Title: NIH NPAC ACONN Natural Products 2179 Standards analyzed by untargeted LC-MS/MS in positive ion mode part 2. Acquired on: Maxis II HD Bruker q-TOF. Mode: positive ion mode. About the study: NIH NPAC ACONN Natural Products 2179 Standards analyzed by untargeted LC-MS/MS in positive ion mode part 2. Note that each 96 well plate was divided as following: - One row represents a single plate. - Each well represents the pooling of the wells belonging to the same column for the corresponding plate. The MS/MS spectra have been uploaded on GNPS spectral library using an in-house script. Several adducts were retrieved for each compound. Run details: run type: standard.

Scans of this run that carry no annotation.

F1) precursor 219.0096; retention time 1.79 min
major, > 50 %:
143.983, 159.007
moderate, 10–50 %:
158.948
minor, ≤ 10 %:
74.979, 79.021, 92.974, 100.915, 108.997, 125.006, 134.953, 140.996, 142.946, 145.982, 219.007

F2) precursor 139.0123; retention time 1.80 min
major, > 50 %:
97.007
moderate, 10–50 %:
78.996, 122.967
minor, ≤ 10 %:
74.972, 77.987, 79.019, 86.984, 88.992, 95.006, 98.000, 101.988, 104.960, 109.012, 120.988

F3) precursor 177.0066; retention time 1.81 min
major, > 50 %:
95.009
moderate, 10–50 %:
86.003, 96.006, 104.014, 116.005, 117.004
minor, ≤ 10 %:
86.992, 97.005, 97.999, 105.013, 108.996, 118.000, 125.011, 126.010

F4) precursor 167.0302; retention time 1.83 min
major, > 50 %:
100.001, 100.991, 108.016, 109.007, 111.002, 116.008
moderate, 10–50 %:
79.002, 86.003, 97.006, 99.978, 101.999, 120.980, 123.993, 138.990

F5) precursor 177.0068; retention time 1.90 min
major, > 50 %:
95.009
moderate, 10–50 %:
86.003, 96.007, 104.014, 105.013, 116.005, 117.004, 118.000, 125.012, 147.006
minor, ≤ 10 %:
77.987, 86.994, 108.996, 126.007

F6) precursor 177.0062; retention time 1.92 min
major, > 50 %:
95.008, 104.014
moderate, 10–50 %:
76.999, 86.003, 86.999, 87.997, 96.004, 97.004, 105.013, 116.006, 117.002, 125.012
minor, ≤ 10 %:
106.009, 118.001

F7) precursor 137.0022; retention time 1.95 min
major, > 50 %:
86.993, 95.009, 95.999, 104.014
moderate, 10–50 %:
77.988, 86.005, 116.006, 125.011
minor, ≤ 10 %:
76.997, 78.995, 87.930, 87.992, 91.985, 97.003

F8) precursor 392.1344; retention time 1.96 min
major, > 50 %:
392.134
moderate, 10–50 %:
105.035, 149.059, 151.075, 247.079, 265.089, 266.090, 311.102, 356.112, 374.122, 375.126
minor, ≤ 10 %:
165.020, 267.108, 282.110

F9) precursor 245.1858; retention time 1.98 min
major, > 50 %:
86.095, 157.011, 166.996, 185.005
moderate, 10–50 %:
78.998, 87.097, 97.008, 123.006, 139.000, 141.000, 141.018, 141.991, 143.010, 159.004

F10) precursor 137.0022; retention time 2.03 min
major, > 50 %:
86.992, 95.009
moderate, 10–50 %:
77.989, 86.002, 95.998, 104.014, 116.006
minor, ≤ 10 %:
76.995, 87.994, 107.990, 108.011, 116.996, 122.969, 125.010

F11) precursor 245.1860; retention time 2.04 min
major, > 50 %:
141.016, 157.011, 166.995, 185.007
moderate, 10–50 %:
86.093, 97.009, 123.005, 139.001, 141.990, 143.985
minor, ≤ 10 %:
143.013, 169.982, 171.908, 184.931

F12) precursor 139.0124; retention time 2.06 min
major, > 50 %:
97.008
moderate, 10–50 %:
78.996, 79.020, 80.991, 86.993, 99.010, 122.969
minor, ≤ 10 %:
88.007, 103.995, 105.003, 108.991, 115.016, 119.020, 124.960

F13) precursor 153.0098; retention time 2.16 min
major, > 50 %:
97.008
moderate, 10–50 %:
78.996, 109.011, 110.020, 123.009, 140.980
minor, ≤ 10 %:
79.022, 92.976, 99.012, 101.015, 115.021, 122.972, 132.011, 139.001

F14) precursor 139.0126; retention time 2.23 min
major, > 50 %:
97.008
moderate, 10–50 %:
78.996, 79.022, 95.998, 109.011
minor, ≤ 10 %:
86.004, 88.990, 99.003, 101.006, 105.968, 108.990, 117.004, 122.966, 123.976

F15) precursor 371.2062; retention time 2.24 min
major, > 50 %:
167.141, 209.154
moderate, 10–50 %:
81.032, 83.047, 85.028, 93.069, 136.933, 154.942, 172.958, 181.117, 190.963, 225.082, 293.179, 371.205

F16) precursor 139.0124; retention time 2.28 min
major, > 50 %:
97.008
moderate, 10–50 %:
78.997, 86.993, 90.977, 96.991, 104.958, 122.969
minor, ≤ 10 %:
79.021, 98.999, 100.999, 109.009, 110.010, 116.006, 120.989

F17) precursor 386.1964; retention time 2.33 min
major, > 50 %:
145.101, 163.076, 217.123, 229.122, 247.133, 369.170
moderate, 10–50 %:
105.034, 131.085, 143.085, 157.103, 185.133, 246.150, 264.160, 386.198

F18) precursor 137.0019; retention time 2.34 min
major, > 50 %:
86.993, 95.009, 104.014
moderate, 10–50 %:
77.988, 86.002, 95.999, 116.005, 125.009
minor, ≤ 10 %:
76.996, 87.928, 87.997, 95.124, 97.007, 109.989

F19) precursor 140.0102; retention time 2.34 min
major, > 50 %:
78.995, 97.010, 99.004
moderate, 10–50 %:
80.992, 88.002, 88.993, 97.997, 98.033, 100.999, 102.997, 123.975, 124.963, 125.003
minor, ≤ 10 %:
118.989

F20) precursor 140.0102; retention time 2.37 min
major, > 50 %:
97.007
moderate, 10–50 %:
78.996, 80.991, 88.995, 99.004, 102.995, 109.937, 117.009, 118.000, 124.961, 125.974, 129.964
minor, ≤ 10 %:
78.981, 80.970

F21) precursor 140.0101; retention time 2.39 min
major, > 50 %:
97.007, 99.004
moderate, 10–50 %:
78.997, 80.992, 104.013, 106.012, 119.012, 124.963, 125.971, 126.998, 127.952, 137.947
minor, ≤ 10 %:
78.959, 104.960

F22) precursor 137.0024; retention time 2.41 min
major, > 50 %:
95.009, 95.998
moderate, 10–50 %:
77.988, 86.003, 86.993, 104.014, 116.005
minor, ≤ 10 %:
86.037, 87.998, 94.898, 96.994, 102.954, 107.003, 125.008

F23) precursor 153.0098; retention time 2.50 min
major, > 50 %:
97.007
moderate, 10–50 %:
78.996, 88.992, 90.979, 101.015, 104.994, 110.017, 118.016, 122.969, 123.008, 140.980, 141.015
minor, ≤ 10 %:
72.935, 139.001

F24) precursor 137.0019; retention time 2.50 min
major, > 50 %:
86.993, 95.009, 95.997, 104.012
moderate, 10–50 %:
77.986, 87.992, 97.006, 116.008
minor, ≤ 10 %:
86.005, 87.928, 92.906, 108.010, 118.996, 120.962

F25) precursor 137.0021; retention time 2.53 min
major, > 50 %:
86.994, 95.009, 95.999, 104.014
moderate, 10–50 %:
77.987, 86.003, 116.006
minor, ≤ 10 %:
87.075, 96.997, 99.006, 102.951, 108.011, 115.984, 125.008

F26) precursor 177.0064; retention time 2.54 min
major, > 50 %:
95.009
moderate, 10–50 %:
86.003, 86.997, 96.003, 104.015, 105.013, 108.994, 116.006, 117.004, 125.011, 126.008
minor, ≤ 10 %:
76.997, 87.995, 117.998

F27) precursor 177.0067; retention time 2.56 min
major, > 50 %:
95.009, 104.014
moderate, 10–50 %:
86.003, 86.997, 96.005, 97.005, 105.012, 116.006, 117.005, 125.011
minor, ≤ 10 %:
77.990, 108.993, 118.000, 126.008

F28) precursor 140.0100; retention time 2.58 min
major, > 50 %:
78.997, 97.008, 99.004
moderate, 10–50 %:
80.991, 88.989, 97.047, 104.959, 109.011, 109.968, 110.007, 117.014, 123.998, 124.968, 125.002

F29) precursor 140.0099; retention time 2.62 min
major, > 50 %:
97.006, 99.004
moderate, 10–50 %:
78.996, 92.058, 96.002, 101.993, 108.967, 118.006, 120.023, 124.968
minor, ≤ 10 %:
96.982, 104.957, 119.009, 125.972

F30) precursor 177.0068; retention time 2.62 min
major, > 50 %:
95.008, 104.014
moderate, 10–50 %:
86.003, 86.995, 96.005, 105.012, 116.006, 117.002, 125.011
minor, ≤ 10 %:
97.003, 108.995, 117.998, 126.009, 147.005

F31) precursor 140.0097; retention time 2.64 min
major, > 50 %:
97.006, 99.001
moderate, 10–50 %:
80.019, 80.992, 88.996, 101.006, 105.940, 105.964, 109.009, 111.959, 119.014, 124.963, 125.972, 129.968

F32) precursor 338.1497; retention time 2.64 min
major, > 50 %:
338.150
moderate, 10–50 %:
101.948, 120.043, 183.069, 196.072, 197.083, 197.971, 198.091, 211.054, 224.094, 239.114, 250.080, 267.118, 270.086

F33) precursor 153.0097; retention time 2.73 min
major, > 50 %:
97.008
moderate, 10–50 %:
78.997, 79.023, 101.012, 104.995, 109.009, 123.010, 124.986, 125.953, 140.979, 141.018, 141.988, 150.961
minor, ≤ 10 %:
110.017

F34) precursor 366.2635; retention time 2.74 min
major, > 50 %:
348.255
moderate, 10–50 %:
107.072, 150.087, 190.120, 205.149, 229.075, 247.077, 348.214, 349.258, 366.267
minor, ≤ 10 %:
147.091, 204.137, 218.155, 306.185

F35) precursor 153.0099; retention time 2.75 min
major, > 50 %:
97.007
moderate, 10–50 %:
74.929, 78.995, 79.020, 101.015, 104.998, 110.019, 123.006, 140.981, 141.015, 141.987
minor, ≤ 10 %:
108.989, 109.013, 122.971

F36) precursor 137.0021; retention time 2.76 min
major, > 50 %:
86.992, 95.009, 95.998, 104.014
moderate, 10–50 %:
76.997, 77.988, 86.003, 116.007, 125.012
minor, ≤ 10 %:
74.010, 78.986, 83.018, 87.928, 97.002

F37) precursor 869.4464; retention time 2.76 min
major, > 50 %:
869.454
moderate, 10–50 %:
70.065, 141.102, 169.097, 170.101, 200.141, 283.141, 332.162, 396.224, 586.294, 597.270, 614.299, 770.389, 841.456

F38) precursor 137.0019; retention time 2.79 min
major, > 50 %:
86.992, 95.009, 95.998
moderate, 10–50 %:
77.988, 86.004, 97.002, 104.015, 116.004
minor, ≤ 10 %:
73.890, 76.997, 99.001, 103.921, 105.005, 120.973

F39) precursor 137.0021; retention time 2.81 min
major, > 50 %:
86.992, 95.009, 95.998, 104.014
moderate, 10–50 %:
77.988, 86.003
minor, ≤ 10 %:
71.007, 73.983, 76.999, 85.980, 96.996, 102.954, 108.010, 116.004

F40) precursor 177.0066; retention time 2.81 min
major, > 50 %:
95.009
moderate, 10–50 %:
86.003, 86.999, 96.006, 97.003, 104.015, 105.013, 116.005, 117.005
minor, ≤ 10 %:
87.997, 108.995, 117.999, 125.010, 147.006

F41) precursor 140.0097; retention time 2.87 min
major, > 50 %:
97.007, 99.002
moderate, 10–50 %:
78.999, 79.021, 88.994, 99.973, 99.990, 101.003, 124.964, 127.985
minor, ≤ 10 %:
80.985, 127.955

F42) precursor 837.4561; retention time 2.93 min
major, > 50 %:
169.098, 283.140, 837.465
moderate, 10–50 %:
70.065, 141.102, 159.093, 258.160, 284.147, 368.233, 396.225, 582.305, 681.368, 738.399, 809.471

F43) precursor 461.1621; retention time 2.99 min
major, > 50 %:
247.133, 293.121
moderate, 10–50 %:
143.085, 145.102, 157.102, 163.075, 173.133, 185.132, 201.127, 229.123, 339.130
minor, ≤ 10 %:
119.085, 187.077, 219.137

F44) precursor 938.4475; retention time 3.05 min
major, > 50 %:
461.218
moderate, 10–50 %:
207.065, 462.222
minor, ≤ 10 %:
208.068, 417.190, 463.222, 710.302, 710.799

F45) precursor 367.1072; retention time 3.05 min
major, > 50 %:
337.106
moderate, 10–50 %:
79.021, 143.019, 149.061, 177.052, 192.055, 207.065, 247.088, 250.084, 267.082, 269.041, 307.104, 328.104, 333.067

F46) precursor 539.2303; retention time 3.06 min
major, > 50 %:
207.065, 461.219
moderate, 10–50 %:
177.055, 462.222
minor, ≤ 10 %:
149.060, 195.066, 208.068, 417.193

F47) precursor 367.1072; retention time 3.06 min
major, > 50 %:
337.107
moderate, 10–50 %:
79.020, 149.056, 177.055, 179.047, 192.054, 207.066, 225.064, 245.072, 247.091, 285.027, 287.048, 307.104, 328.099

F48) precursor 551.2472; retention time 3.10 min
major, > 50 %:
133.100, 173.133, 183.118, 283.171, 385.202, 455.215, 473.216, 491.226
moderate, 10–50 %:
119.086, 147.080, 255.175, 325.182, 403.208, 431.209

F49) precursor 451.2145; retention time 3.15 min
major, > 50 %:
79.020, 221.154
moderate, 10–50 %:
93.067, 95.084, 119.086, 121.102, 131.085, 175.150, 187.147, 222.157, 233.152, 251.166, 267.141, 339.123

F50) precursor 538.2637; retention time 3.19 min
major, > 50 %:
281.154, 341.176
moderate, 10–50 %:
211.112, 238.098, 239.106, 282.161, 323.166, 342.176, 383.185
minor, ≤ 10 %:
240.109, 264.153, 291.137, 309.148, 324.165

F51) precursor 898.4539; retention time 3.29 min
major, > 50 %:
283.169, 325.181
moderate, 10–50 %:
241.120, 265.158, 284.173, 326.186, 343.191, 480.259
minor, ≤ 10 %:
253.156, 266.165, 281.151, 385.196, 445.220, 481.264

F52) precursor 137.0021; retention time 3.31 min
major, > 50 %:
86.993, 95.008, 95.998
moderate, 10–50 %:
77.988, 86.003, 104.014, 116.006
minor, ≤ 10 %:
87.926, 87.992, 90.001, 95.974, 102.956, 107.991, 125.013

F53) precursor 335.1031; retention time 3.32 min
major, > 50 %:
162.056
moderate, 10–50 %:
174.055, 215.984, 335.098
minor, ≤ 10 %:
101.949, 116.051, 119.959, 120.043, 137.971, 152.968, 155.983, 163.056, 179.961, 197.973

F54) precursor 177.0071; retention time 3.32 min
major, > 50 %:
95.009, 104.014
moderate, 10–50 %:
86.003, 87.000, 96.005, 105.011, 116.005, 117.004, 118.002, 125.010
minor, ≤ 10 %:
87.999, 91.055, 97.006, 126.009

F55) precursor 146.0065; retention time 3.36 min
major, > 50 %:
90.947, 95.010, 95.998, 104.013, 134.922
moderate, 10–50 %:
72.942, 86.007, 86.992, 88.969, 106.921, 108.925, 127.982, 135.923, 136.919

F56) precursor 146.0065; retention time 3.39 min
major, > 50 %:
95.009
moderate, 10–50 %:
70.959, 72.935, 86.991, 88.969, 89.942, 90.948, 96.002, 97.007, 104.015, 116.012, 116.908, 129.161, 134.920

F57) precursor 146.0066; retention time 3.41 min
major, > 50 %:
95.009
moderate, 10–50 %:
70.959, 86.003, 86.993, 90.947, 91.947, 95.998, 104.015, 116.909, 124.991, 125.010, 134.918, 135.918, 136.919

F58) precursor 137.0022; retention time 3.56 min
major, > 50 %:
95.009, 95.999
moderate, 10–50 %:
77.987, 86.003, 86.992, 104.014
minor, ≤ 10 %:
78.991, 80.013, 85.019, 87.929, 87.992, 102.952, 116.009, 116.997

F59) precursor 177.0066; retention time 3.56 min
major, > 50 %:
95.009
moderate, 10–50 %:
86.004, 96.004, 104.014, 116.005, 118.000, 125.012
minor, ≤ 10 %:
86.999, 97.004, 105.011, 108.995, 117.003, 126.010, 146.006

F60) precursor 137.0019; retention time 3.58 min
major, > 50 %:
86.993, 95.009, 95.998
moderate, 10–50 %:
76.997, 77.987, 86.002, 87.929, 102.952, 104.015
minor, ≤ 10 %:
86.032, 87.997, 94.972, 103.990, 107.006

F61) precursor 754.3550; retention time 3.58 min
major, > 50 %:
145.101, 163.076, 217.122, 229.123, 247.132, 369.170, 632.325, 754.359
moderate, 10–50 %:
105.032, 173.133, 185.133, 203.147, 386.198, 633.335

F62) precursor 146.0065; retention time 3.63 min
major, > 50 %:
90.949, 95.008, 95.999, 104.014
moderate, 10–50 %:
76.998, 86.004, 86.994, 102.952, 115.987, 116.912, 118.909, 125.012, 134.916, 135.921

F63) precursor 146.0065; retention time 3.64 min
major, > 50 %:
95.009, 95.998, 104.013
moderate, 10–50 %:
71.930, 86.003, 86.991, 90.947, 94.991, 100.942, 116.004, 116.910, 124.986, 134.921, 135.920

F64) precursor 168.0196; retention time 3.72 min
major, > 50 %:
100.001, 101.997, 108.017
moderate, 10–50 %:
91.986, 92.986, 95.999, 101.003, 102.969, 102.999, 109.006, 110.009, 111.004, 138.018, 138.992

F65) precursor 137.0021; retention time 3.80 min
major, > 50 %:
86.994, 95.010, 95.997
moderate, 10–50 %:
86.002, 97.004, 104.015, 125.011
minor, ≤ 10 %:
77.964, 77.980, 79.018, 87.930, 96.120, 116.007, 119.922

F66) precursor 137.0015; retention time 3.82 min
major, > 50 %:
86.992, 95.010, 95.998
moderate, 10–50 %:
77.987, 86.004, 97.000, 104.013, 116.006
minor, ≤ 10 %:
76.999, 87.993, 95.057, 103.946, 103.995, 116.995

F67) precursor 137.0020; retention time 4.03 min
major, > 50 %:
86.993, 95.008, 95.998, 104.013
moderate, 10–50 %:
76.997, 86.004, 87.928, 87.996, 97.002, 116.007
minor, ≤ 10 %:
86.969, 103.969, 104.936, 107.001

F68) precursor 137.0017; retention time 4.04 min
major, > 50 %:
77.986, 86.004, 86.992, 95.009, 95.998
moderate, 10–50 %:
76.997, 104.012, 118.943
minor, ≤ 10 %:
87.996, 97.002, 105.015, 113.944, 115.853, 116.008

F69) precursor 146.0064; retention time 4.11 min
major, > 50 %:
95.009
moderate, 10–50 %:
72.927, 77.988, 78.013, 86.004, 87.102, 89.969, 90.950, 95.997, 97.000, 104.013, 106.962, 116.909, 125.010

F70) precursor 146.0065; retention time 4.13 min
major, > 50 %:
95.009, 95.997, 104.014
moderate, 10–50 %:
73.934, 77.987, 86.003, 86.992, 87.122, 88.970, 90.946, 110.958, 133.914, 134.919
minor, ≤ 10 %:
117.952

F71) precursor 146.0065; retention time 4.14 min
major, > 50 %:
95.008, 95.999
moderate, 10–50 %:
71.929, 86.002, 86.991, 90.944, 96.999, 100.938, 104.012, 105.011, 108.994, 112.966, 134.923, 136.919

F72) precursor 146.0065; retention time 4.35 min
major, > 50 %:
95.010, 96.003
moderate, 10–50 %:
71.927, 72.933, 76.997, 86.992, 104.015, 105.989, 125.011
minor, ≤ 10 %:
118.946

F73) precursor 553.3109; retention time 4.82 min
major, > 50 %:
251.048, 307.111, 363.172, 419.236
moderate, 10–50 %:
308.115, 364.177, 475.301
minor, ≤ 10 %:
79.020, 147.115, 252.051, 299.062, 419.187, 420.237, 476.297

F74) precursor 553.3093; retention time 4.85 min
major, > 50 %:
251.047, 307.110, 363.175, 419.235
moderate, 10–50 %:
252.051, 364.179, 475.302
minor, ≤ 10 %:
79.020, 91.053, 147.116, 175.017, 308.119, 420.237, 476.301

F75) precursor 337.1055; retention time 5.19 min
major, > 50 %:
256.263, 337.105
moderate, 10–50 %:
88.075, 152.952, 154.966, 180.957, 212.221, 257.266
minor, ≤ 10 %:
117.958, 162.949, 222.897, 249.104, 266.198, 290.883

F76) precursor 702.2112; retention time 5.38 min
major, > 50 %:
225.043, 285.010, 299.061, 355.071
moderate, 10–50 %:
73.046, 91.057, 167.055, 223.064, 300.063, 356.069, 359.028, 371.101, 429.090, 445.119

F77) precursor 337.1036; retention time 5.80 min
major, > 50 %:
337.107
moderate, 10–50 %:
107.065, 165.986, 174.990, 184.891, 188.053, 226.954
minor, ≤ 10 %:
82.945, 97.102, 123.938, 152.947, 169.006, 171.003, 272.885

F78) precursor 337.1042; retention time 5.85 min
major, > 50 %:
152.962, 184.892
moderate, 10–50 %:
117.997, 120.923, 138.913, 154.947, 155.986, 164.937, 186.977, 197.969, 249.150, 296.970, 319.080, 323.171

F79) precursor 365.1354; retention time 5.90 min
major, > 50 %:
365.136
minor, ≤ 10 %:
80.946, 130.154, 153.963, 163.078, 195.874, 200.035, 216.860, 224.863, 232.870, 281.897, 282.016, 311.971, 342.006

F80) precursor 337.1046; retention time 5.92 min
major, > 50 %:
337.104
moderate, 10–50 %:
153.994, 155.992, 167.037
minor, ≤ 10 %:
107.957, 154.981, 165.985, 170.968, 172.949, 183.117, 215.029, 225.118, 277.141, 296.323

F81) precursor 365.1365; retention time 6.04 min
major, > 50 %:
365.138
moderate, 10–50 %:
158.946
minor, ≤ 10 %:
80.941, 131.162, 147.024, 251.083, 268.863, 282.863, 297.148, 300.874, 302.877, 306.156, 308.151, 309.896

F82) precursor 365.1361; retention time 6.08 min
major, > 50 %:
365.139
moderate, 10–50 %:
300.879
minor, ≤ 10 %:
106.933, 128.931, 146.093, 152.952, 162.998, 205.071, 222.104, 229.017, 237.916, 254.904, 294.886, 304.957

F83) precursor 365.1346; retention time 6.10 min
major, > 50 %:
155.955, 300.882
moderate, 10–50 %:
76.931, 105.025, 116.974, 143.931, 192.866, 213.885, 217.883, 265.116, 281.205, 282.862, 298.008, 318.949

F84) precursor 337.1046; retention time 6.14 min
major, > 50 %:
337.107
moderate, 10–50 %:
97.100, 98.098, 115.963, 162.994, 184.890, 277.833, 296.336
minor, ≤ 10 %:
154.967, 154.993, 155.987, 164.963, 250.873, 254.891

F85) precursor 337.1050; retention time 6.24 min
major, > 50 %:
337.104
moderate, 10–50 %:
155.988, 160.942, 235.170, 258.969
minor, ≤ 10 %:
107.086, 111.109, 139.924, 154.946, 156.992, 170.966, 171.018, 182.931, 254.110

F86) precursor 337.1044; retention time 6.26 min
major, > 50 %:
337.107
moderate, 10–50 %:
93.053, 109.075, 116.959, 122.942, 154.956, 155.954, 155.990, 173.007, 198.963, 269.117
minor, ≤ 10 %:
185.060, 200.959, 205.016

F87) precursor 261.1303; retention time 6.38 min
major, > 50 %:
261.132
moderate, 10–50 %:
79.018, 115.963, 154.943, 156.963, 170.995, 172.960, 194.011, 228.896
minor, ≤ 10 %:
124.937, 125.939, 156.945, 189.003, 210.975

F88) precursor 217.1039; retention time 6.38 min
major, > 50 %:
217.105
moderate, 10–50 %:
90.982, 94.901, 97.899
minor, ≤ 10 %:
108.901, 133.971, 146.084, 155.947, 170.953, 177.905

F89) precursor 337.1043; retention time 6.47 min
major, > 50 %:
337.103
moderate, 10–50 %:
170.962, 222.921, 321.316
minor, ≤ 10 %:
95.063, 153.961, 159.030, 172.968, 190.992, 198.957, 215.116, 233.192, 323.182, 335.275

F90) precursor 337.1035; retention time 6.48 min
major, > 50 %:
337.105
moderate, 10–50 %:
152.953, 154.965, 180.944, 198.949
minor, ≤ 10 %:
93.069, 129.995, 139.929, 153.992, 172.994, 190.051, 258.951, 269.000, 319.149

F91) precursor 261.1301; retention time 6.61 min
major, > 50 %:
261.131
moderate, 10–50 %:
152.986, 170.994, 194.013
minor, ≤ 10 %:
87.045, 105.035, 119.050, 122.940, 146.067, 154.946, 156.966, 206.082, 228.893, 246.151
